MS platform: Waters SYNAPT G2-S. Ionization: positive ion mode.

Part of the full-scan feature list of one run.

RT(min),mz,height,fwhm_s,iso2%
12.30,761.9103,3.0e2,28,-
12.30,761.4974,3.0e2,33,-
12.30,760.8283,1.7e2,23,-
12.38,723.4902,1.8e3,45,-
12.38,785.0838,5.7e2,25,-
12.38,773.5372,5.3e2,28,-
12.38,791.0515,4.5e2,48,-
12.38,761.4305,2.4e2,33,-
12.38,165.1134,1.6e2,28,-
12.44,783.0653,2.1e3,32,-
12.44,796.0768,1.1e3,20,-
12.44,763.5111,6.9e2,68,-
12.44,762.5158,5.7e2,45,-
12.44,773.5967,3.7e2,21,-
12.44,760.6720,3.4e2,20,-
12.44,326.3786,3.2e2,56,-
12.44,762.1234,3.2e2,33,-
12.44,760.7104,2.7e2,20,-
12.44,786.4639,1.6e2,33,-
12.52,760.5324,9.0e2,25,-
12.52,739.4633,8.3e2,40,-
12.52,796.0648,7.6e2,40,-
12.52,744.5441,4.3e2,32,-
12.52,787.6527,3.8e2,35,-
12.52,761.6354,3.7e2,28,-
12.52,760.6359,3.5e2,48,-
12.52,804.0595,3.2e2,23,-
12.52,793.0472,3.0e2,52,-
12.52,782.6376,2.9e2,28,-
12.52,784.5254,2.9e2,36,-
12.52,761.7048,2.7e2,52,-
12.52,761.0639,1.7e2,52,-
12.57,790.6151,1.1e3,36,-
12.57,625.5252,8.8e2,20,-
12.57,790.5535,6.0e2,28,-
12.57,762.1056,3.4e2,40,-
12.57,703.5782,3.2e2,28,-
12.57,770.0606,2.9e2,45,-
12.57,760.8009,2.5e2,20,-
12.57,761.9629,2.5e2,28,-
12.57,761.1894,1.6e2,28,-
12.63,749.5004,9.3e2,48,-
12.63,764.6083,3.6e2,43,-
12.63,735.4274,2.7e2,28,-
12.63,750.5384,2.0e2,20,-
12.63,788.0996,1.9e2,28,-
12.71,730.5350,3.0e3,28,-
12.71,770.5537,1.1e3,56,-
12.71,332.3298,2.3e2,33,-
12.77,752.5157,6.2e2,25,-
12.77,784.4760,1.8e2,33,-
12.85,703.5652,3.4e2,48,-
12.85,375.2166,3.0e2,21,-
12.85,807.8732,2.9e2,16,-
12.85,808.2821,2.1e2,20,-
12.91,771.5576,5.7e2,20,-
12.91,847.5147,5.5e2,12,-
12.91,830.4939,3.7e2,68,-
12.91,807.9883,3.2e2,20,-
12.91,808.4200,1.9e2,25,-
12.98,816.5705,5.3e2,23,-
12.98,786.5430,5.2e2,33,-
12.98,808.5260,4.1e2,35,-
12.98,808.1344,3.4e2,25,-
12.98,838.6364,3.0e2,43,-
12.98,807.6841,2.2e2,32,-
13.04,836.5948,9.5e2,20,-
13.04,770.4745,7.7e2,32,-
13.04,809.0930,7.6e2,28,-
13.04,829.0435,4.5e2,23,-
13.10,738.5071,9.1e2,28,-
13.10,821.5371,6.5e2,36,-
13.18,831.5588,2.0e3,15,-
13.18,125.0830,1.1e3,24,-
13.18,807.0537,3.7e2,28,-
13.18,151.1234,3.1e2,20,-
13.18,144.0812,2.6e2,28,-
13.24,125.1073,7.2e2,13,-
13.24,174.1278,6.9e2,25,-
13.24,139.1233,4.7e2,24,-
13.24,165.1137,4.5e2,25,-
13.24,795.0664,2.8e2,61,-
13.32,230.1408,1.2e3,12,-
13.32,217.1049,1.1e3,51,-
13.32,273.1680,1.0e3,20,-
13.32,173.0784,9.3e2,17,-
13.32,375.2134,9.1e2,17,-
13.32,213.1108,8.9e2,12,-
13.32,179.0641,8.8e2,86,-
13.32,199.1805,7.1e2,20,-
13.32,122.0968,6.9e2,32,-
13.32,171.1002,6.4e2,17,-
13.38,780.4890,2.6e3,26,-
13.38,760.4864,1.9e3,26,-
13.38,810.4982,1.2e3,29,-
13.46,787.4576,3.3e3,21,-
13.46,597.4853,3.2e3,24,-
13.46,815.5545,3.1e3,30,-
13.46,818.5017,2.8e3,17,-
13.46,836.4993,2.0e3,12,-
13.46,795.5272,1.8e3,17,-
13.46,807.4910,1.7e3,33,-
13.52,230.8898,3.2e3,16,-
13.52,390.7443,3.0e3,12,-
13.52,389.7377,2.9e3,16,-
13.52,643.2805,2.8e3,12,-
13.52,133.0637,1.9e3,26,-
13.52,780.5044,1.5e3,38,-
13.52,577.2766,1.4e3,30,-
13.59,527.1960,3.2e3,17,-
13.59,601.2452,2.9e3,12,-
13.59,475.3381,2.6e3,21,-
13.59,457.3281,1.4e3,17,-
13.59,116.9740,1.3e3,25,-
13.59,536.2410,9.2e2,17,-
13.67,373.2729,2.5e3,17,-
13.73,156.8900,2.5e3,12,-
13.73,542.1611,2.2e3,17,-
13.73,197.9159,1.7e3,12,-
13.73,291.8635,1.5e3,12,-
13.73,133.9273,1.5e3,17,-
13.73,239.8887,1.4e3,12,-
13.73,273.8559,1.2e3,12,-
13.73,196.8862,1.2e3,24,-
13.73,260.8874,8.6e2,32,-
13.73,201.8640,7.8e2,24,-
13.73,185.8843,6.4e2,24,-
13.73,229.8607,5.7e2,28,-
13.81,217.8595,2.3e3,40,-
13.81,135.9923,1.5e3,65,-
13.81,145.9298,6.8e2,33,-
13.81,402.8043,5.7e2,25,-
13.81,104.9594,5.6e2,20,-
13.81,154.9905,5.5e2,24,-
13.81,131.9748,5.3e2,28,-
13.81,226.8955,5.0e2,53,-
13.81,215.9033,4.2e2,20,-
13.87,173.8694,1.2e3,24,-
13.87,102.0133,1.2e3,53,-
13.87,329.8090,5.9e2,20,-
13.87,347.8174,5.0e2,36,-
13.87,363.7886,4.9e2,48,-
13.87,197.8940,4.7e2,24,-
13.87,274.8631,4.5e2,15,-
13.95,258.8862,2.5e3,37,-
13.95,172.8621,1.4e3,52,-
13.95,295.8359,1.3e3,32,-
13.95,408.7857,7.1e2,32,-
13.95,260.8617,5.9e2,36,-
13.95,160.9500,5.0e2,20,-
13.95,278.8430,4.9e2,33,-
13.95,159.9675,4.5e2,25,-
13.95,194.9458,3.3e2,53,-
13.95,225.8600,2.6e2,32,-
13.95,245.8641,2.6e2,25,-
14.01,142.9663,2.8e3,56,-
14.01,234.8622,2.3e3,48,-
14.01,411.7552,1.7e3,60,-
14.01,303.8826,1.4e3,48,-
14.01,136.4628,6.9e2,36,-
14.01,251.8985,6.8e2,32,-
14.01,278.3398,5.9e2,20,-
14.01,276.8869,5.5e2,28,-
14.01,180.4256,5.5e2,20,-
14.01,210.4083,5.2e2,33,-
14.01,196.4105,5.1e2,36,-
14.01,408.8504,4.8e2,48,-
14.01,313.8435,3.8e2,36,-
14.01,141.9364,3.6e2,28,-
14.01,318.7923,3.6e2,32,-
14.01,259.8947,3.6e2,28,-
14.01,215.8641,3.4e2,40,-
14.01,182.9338,3.3e2,40,-
14.01,104.0096,3.0e2,51,-
14.01,219.8614,2.9e2,36,-
14.01,190.8712,2.6e2,45,-
14.01,292.8539,1.9e2,40,-
14.06,218.8669,1.6e3,61,-
14.06,209.9438,1.3e3,43,-
14.06,453.7834,1.1e3,43,-
14.06,110.9607,6.1e2,43,-
14.06,392.8159,5.7e2,40,-
14.06,128.9714,5.4e2,40,-
14.06,174.8782,5.0e2,36,-
14.06,239.3546,3.6e2,36,-
14.06,112.9773,3.3e2,48,-
14.06,202.8955,2.7e2,32,-
14.14,192.9296,1.1e3,48,-
14.14,165.9222,6.5e2,40,-
14.14,232.8672,5.4e2,40,-
14.14,233.8778,3.8e2,16,-
14.14,256.8808,3.1e2,40,-
14.14,309.8609,3.1e2,33,-
14.14,311.8339,2.9e2,48,-
14.14,152.9789,2.4e2,48,-
14.20,216.9333,6.2e2,51,-
14.20,229.1403,5.9e2,52,-
14.20,226.3928,4.1e2,56,-
14.20,334.7883,2.1e2,23,-
14.28,243.8962,7.2e2,40,-
